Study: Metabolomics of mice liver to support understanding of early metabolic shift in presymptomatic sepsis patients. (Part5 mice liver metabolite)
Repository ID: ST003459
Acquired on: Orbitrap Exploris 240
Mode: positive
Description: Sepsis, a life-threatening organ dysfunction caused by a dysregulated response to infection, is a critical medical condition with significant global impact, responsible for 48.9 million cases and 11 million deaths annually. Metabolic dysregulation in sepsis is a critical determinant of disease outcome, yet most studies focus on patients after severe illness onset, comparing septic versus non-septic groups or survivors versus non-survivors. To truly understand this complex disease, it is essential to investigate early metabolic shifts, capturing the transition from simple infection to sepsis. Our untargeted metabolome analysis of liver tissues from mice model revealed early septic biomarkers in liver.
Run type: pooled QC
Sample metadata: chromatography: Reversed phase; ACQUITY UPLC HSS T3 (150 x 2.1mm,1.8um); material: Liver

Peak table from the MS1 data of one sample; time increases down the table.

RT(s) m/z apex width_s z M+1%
387 767.947 6.8e5 2 2 79
387 701.913 6.0e5 3 2 78
387 613.331 5.6e5 4 2 58
387 686.391 5.2e5 3 2 64
387 564.343 4.6e5 3 3 105
387 780.947 4.4e5 3 2 94
387 672.010 3.1e5 3 3 78
387 202.180 2.5e5 3 - -
387 474.260 2.4e5 3 2 83
387 423.760 1.9e5 3 - -
387 695.396 1.7e5 5 - -
387 641.005 1.6e5 3 3 112
387 778.929 1.4e5 3 - -
387 360.201 1.3e5 3 - -
387 389.588 1.3e5 5 - -
387 744.408 1.3e5 5 - -
388 216.123 7.4e5 3 - -
388 202.107 7.3e5 3 - -
388 724.380 7.1e5 3 2 52
388 272.090 6.3e5 3 - -
388 724.630 6.1e5 3 - -
388 706.386 4.4e5 3 1 36
388 724.129 3.4e5 3 - -
388 354.200 3.1e5 3 - -
388 583.378 2.8e5 5 2 69
388 215.139 2.6e5 3 - -
388 529.269 2.5e5 3 3 127
388 334.140 2.2e5 3 - -
388 507.228 1.8e5 3 - -
388 81.070 1.7e5 3 - -
388 590.320 1.4e5 3 - -
388 733.903 8.9e5 3 2 84
388 677.859 6.1e5 3 2 116
388 701.044 4.7e5 3 - -
388 347.172 3.2e5 3 - -
388 421.256 3.1e5 3 - -
388 316.223 2.9e5 3 - -
388 156.102 2.4e5 3 - -
388 611.989 2.2e5 3 - -
388 620.352 2.1e5 3 - -
388 624.313 1.4e5 4 - -
389 784.084 1.2e6 3 3 115
389 249.127 1.0e6 3 - -
389 678.110 1.0e6 3 2 50
389 658.360 1.0e6 3 2 62
389 588.565 8.7e5 3 - -
389 117.070 8.0e5 4 - -
389 205.083 6.4e5 3 - -
389 588.314 6.3e5 3 2 82
389 267.168 5.6e5 3 - -
389 298.116 5.5e5 2 - -
389 86.096 5.3e5 3 - -
389 371.228 5.1e5 3 - -
389 573.817 4.9e5 2 2 51
389 359.229 4.9e5 3 - -
389 695.869 4.0e5 3 2 62
389 545.670 4.0e5 3 - -
389 695.618 3.8e5 3 2 114
389 711.401 3.0e5 3 2 65
389 450.760 1.4e5 3 - -
389 350.174 1.2e5 3 - -
390 536.299 9.6e5 3 2 50
390 530.320 7.2e5 3 2 59
390 625.843 5.5e5 5 2 74
390 754.892 3.9e5 3 2 94
390 417.565 3.3e5 3 3 83
390 649.869 2.6e5 3 2 91
390 827.440 2.4e5 3 - -
390 377.184 1.6e5 3 - -
390 710.374 1.5e5 3 - -
390 378.734 1.2e6 3 2 42
390 559.672 1.2e6 3 3 96
390 490.786 1.1e6 3 2 54
390 508.613 9.5e5 3 3 74
390 285.124 7.7e5 3 - -
390 478.319 7.0e5 2 1 15
390 458.309 6.7e5 3 - -
390 420.006 5.3e5 3 2 37
390 822.775 5.2e5 3 3 122
390 420.256 5.1e5 3 - -
390 492.279 5.0e5 3 - -
390 773.405 4.9e5 3 2 76
390 104.053 4.0e5 3 - -
390 472.324 3.5e5 3 - -
390 430.244 3.3e5 3 - -
390 565.298 2.9e5 4 - -
390 316.127 2.6e5 3 - -
390 385.714 2.3e5 3 - -
390 652.063 1.5e5 3 - -
391 309.145 7.5e5 3 - -
391 492.818 6.4e5 3 2 51
391 317.147 4.5e5 3 - -
391 676.384 2.6e5 3 - -
391 409.242 2.6e5 5 - -
391 782.147 2.5e5 3 - -
391 726.764 2.4e5 3 3 165
391 414.248 1.9e5 3 - -
391 418.210 1.7e5 3 3 62
391 439.783 1.4e5 3 - -
391 196.096 1.4e5 5 - -
392 787.955 1.1e6 3 2 76
392 387.260 9.9e5 5 - -
392 174.149 6.2e5 3 - -
392 586.831 6.1e5 3 2 62
392 789.938 5.8e5 2 2 103
392 166.086 5.0e5 3 - -
392 446.260 4.7e5 3 - -
392 401.287 4.5e5 3 - -
392 546.314 4.3e5 3 - -
392 626.811 3.9e5 3 2 68
392 72.081 3.8e5 3 - -
392 673.358 3.4e5 3 - -
392 782.397 2.9e5 3 - -
392 577.311 2.5e5 3 - -
392 769.796 2.2e5 3 - -
392 603.335 2.2e5 3 - -
392 795.428 2.1e5 4 - -
392 288.192 2.0e5 3 - -
392 314.217 1.6e5 5 - -
392 798.949 1.4e5 3 - -
392 187.108 1.3e5 5 - -
392 636.544 1.2e5 3 - -
392 491.251 1.2e6 3 1 27
392 578.953 6.1e5 3 3 95
392 386.719 5.9e5 3 - -
392 712.392 5.3e5 2 2 51
392 484.275 4.3e5 3 3 81
392 565.856 4.3e5 3 2 67
392 366.203 3.7e5 3 - -
392 665.016 3.7e5 3 3 112
392 725.910 3.7e5 3 2 78
392 636.358 3.6e5 3 3 84
392 638.136 3.6e5 3 - -
392 572.864 3.5e5 3 - -
392 579.981 3.1e5 3 3 99
392 382.245 3.0e5 3 - -
392 850.513 2.2e5 3 - -
392 486.256 2.1e5 3 - -
392 625.340 2.0e5 3 - -
392 868.430 1.5e5 3 - -
393 702.373 4.6e5 3 2 78
393 681.614 3.1e5 3 - -
393 682.380 2.8e5 3 - -
393 765.385 2.8e5 3 - -
393 765.186 2.8e5 3 - -
393 388.185 2.7e5 3 - -
393 683.389 2.0e5 3 - -
393 705.887 2.0e5 3 - -
393 682.630 1.9e5 3 - -
393 501.246 1.8e5 3 - -
393 418.265 1.5e5 3 - -
393 671.383 1.3e5 3 - -
393 99.044 1.3e5 3 - -
394 485.327 8.0e5 3 2 39
394 463.759 7.5e5 3 2 53
394 488.308 4.8e5 3 - -
394 503.325 3.8e5 3 - -
394 345.213 3.8e5 3 - -
394 364.227 3.6e5 3 - -
394 553.014 3.5e5 3 - -
394 421.212 3.5e5 3 - -
394 638.053 3.5e5 3 3 104
394 688.402 3.4e5 3 - -
394 372.202 3.2e5 3 - -
394 690.385 2.6e5 4 - -
394 690.131 2.5e5 3 - -
394 334.178 2.5e5 7 - -
394 529.617 2.5e5 3 3 115
394 781.900 2.1e5 5 - -
394 634.647 2.1e5 3 - -
394 705.049 1.5e5 3 3 168
394 639.352 1.5e5 3 - -
394 630.327 1.4e5 5 - -
394 565.797 1.2e5 5 - -
394 620.339 1.0e6 3 1 32
394 478.272 7.3e5 3 2 53
394 867.439 2.9e5 3 - -
394 867.690 2.4e5 3 - -
394 575.323 2.1e5 5 - -
395 578.359 1.2e6 3 2 63
395 874.831 7.2e5 3 - -
395 875.031 6.6e5 3 - -
395 260.160 6.3e5 3 - -
395 282.142 6.0e5 3 - -
395 875.232 5.9e5 2 - -
395 509.201 5.0e5 3 - -
395 566.297 4.2e5 3 - -
395 729.528 3.4e5 3 - -
395 729.027 3.3e5 3 3 127
395 132.102 3.3e5 4 - -
395 697.705 2.8e5 3 3 89
395 874.429 2.6e5 3 - -
395 489.774 2.3e5 3 - -
395 687.880 1.9e5 3 - -
396 385.136 1.2e6 3 2 36
396 846.468 1.0e6 3 2 81
396 472.325 9.6e5 3 - -
396 874.630 6.2e5 3 - -
396 729.195 6.1e5 3 - -
396 371.235 6.0e5 3 - -
